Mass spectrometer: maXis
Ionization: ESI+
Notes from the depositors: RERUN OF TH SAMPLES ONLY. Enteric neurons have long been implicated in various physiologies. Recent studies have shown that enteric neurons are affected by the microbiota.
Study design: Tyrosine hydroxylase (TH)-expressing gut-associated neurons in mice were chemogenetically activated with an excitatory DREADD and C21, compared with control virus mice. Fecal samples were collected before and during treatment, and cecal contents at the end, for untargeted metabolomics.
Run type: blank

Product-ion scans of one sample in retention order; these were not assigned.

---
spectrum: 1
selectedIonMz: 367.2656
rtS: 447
ions:
- [83.048, 16]
- [86.059, 18]
- [101.059, 97]
- [111.044, 63]
- [129.054, 100]
- [147.065, 18]
- [185.010, 17]
- [188.123, 20]
- [203.023, 22]
- [212.145, 22]
- [221.148, 29]
- [310.310, 28]
- [324.324, 21]
- [367.263, 33]

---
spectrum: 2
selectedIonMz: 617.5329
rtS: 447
ions:
- [177.163, 10]
- [189.163, 10]
- [249.157, 18]
- [259.239, 16]
- [269.225, 18]
- [373.313, 32]
- [393.971, 10]
- [475.994, 9]
- [477.987, 16]
- [540.001, 39]
- [558.015, 11]
- [599.519, 27]
- [600.522, 14]
- [617.529, 100]

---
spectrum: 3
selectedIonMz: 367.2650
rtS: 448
ions:
- [86.059, 32]
- [101.059, 100]
- [111.043, 73]
- [129.054, 71]
- [185.013, 13]
- [203.022, 20]
- [212.144, 13]
- [221.032, 12]
- [221.150, 16]
- [309.323, 16]
- [310.310, 34]
- [324.323, 14]
- [359.246, 13]
- [367.262, 25]

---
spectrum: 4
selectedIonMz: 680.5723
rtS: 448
ions:
- [221.149, 10]
- [242.144, 9]
- [348.324, 9]
- [350.275, 22]
- [353.283, 44]
- [354.286, 9]
- [359.280, 72]
- [359.781, 36]
- [360.282, 15]
- [368.284, 100]
- [368.786, 59]
- [369.286, 20]
- [393.295, 31]
- [394.300, 16]

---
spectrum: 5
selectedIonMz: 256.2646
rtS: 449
ions:
- [97.101, 7]
- [105.068, 6]
- [109.101, 7]
- [116.965, 8]
- [121.102, 6]
- [133.101, 10]
- [147.116, 6]
- [149.132, 7]
- [167.003, 6]
- [177.162, 21]
- [185.126, 6]
- [189.162, 20]
- [221.150, 7]
- [256.262, 100]

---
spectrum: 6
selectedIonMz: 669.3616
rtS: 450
ions:
- [137.008, 24]
- [171.013, 38]
- [211.094, 33]
- [286.152, 28]
- [316.163, 40]
- [329.171, 54]
- [331.150, 24]
- [368.285, 35]
- [368.788, 24]
- [373.197, 52]
- [393.298, 26]
- [446.226, 75]
- [608.330, 100]
- [609.332, 39]

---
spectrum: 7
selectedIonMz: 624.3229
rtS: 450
ions:
- [121.014, 3]
- [137.008, 5]
- [153.003, 5]
- [155.018, 3]
- [171.013, 8]
- [391.303, 5]
- [393.969, 2]
- [413.975, 2]
- [475.991, 2]
- [477.987, 4]
- [540.004, 11]
- [558.014, 3]
- [622.026, 100]
- [624.320, 48]

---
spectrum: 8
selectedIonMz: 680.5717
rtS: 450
ions:
- [221.148, 10]
- [350.274, 17]
- [350.776, 10]
- [353.282, 52]
- [354.287, 8]
- [359.279, 71]
- [359.781, 35]
- [360.281, 14]
- [368.285, 100]
- [368.786, 48]
- [369.285, 23]
- [393.296, 31]
- [394.301, 13]
- [567.254, 8]

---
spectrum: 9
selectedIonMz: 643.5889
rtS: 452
ions:
- [121.013, 39]
- [137.008, 53]
- [153.003, 55]
- [154.003, 9]
- [155.018, 32]
- [171.013, 100]
- [172.014, 12]
- [173.011, 8]
- [373.294, 7]
- [391.304, 82]
- [392.307, 23]
- [393.302, 12]
- [640.554, 8]
- [643.584, 40]

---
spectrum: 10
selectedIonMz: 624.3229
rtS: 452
ions:
- [121.013, 4]
- [137.008, 5]
- [153.002, 5]
- [155.018, 3]
- [171.013, 11]
- [391.304, 6]
- [393.971, 3]
- [475.992, 3]
- [477.989, 4]
- [540.004, 12]
- [558.014, 3]
- [621.300, 5]
- [622.025, 100]
- [624.319, 62]

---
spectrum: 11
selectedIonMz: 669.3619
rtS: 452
ions:
- [153.002, 23]
- [171.014, 45]
- [211.092, 32]
- [286.152, 26]
- [316.162, 27]
- [329.170, 34]
- [368.283, 35]
- [373.197, 46]
- [391.304, 36]
- [393.299, 30]
- [432.210, 25]
- [446.225, 61]
- [608.329, 100]
- [609.327, 31]

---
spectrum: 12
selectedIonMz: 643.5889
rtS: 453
ions:
- [121.013, 42]
- [137.008, 50]
- [153.003, 53]
- [154.004, 8]
- [155.018, 30]
- [171.013, 100]
- [172.014, 13]
- [173.011, 8]
- [373.293, 7]
- [391.304, 93]
- [392.306, 29]
- [393.302, 12]
- [640.555, 8]
- [643.584, 47]
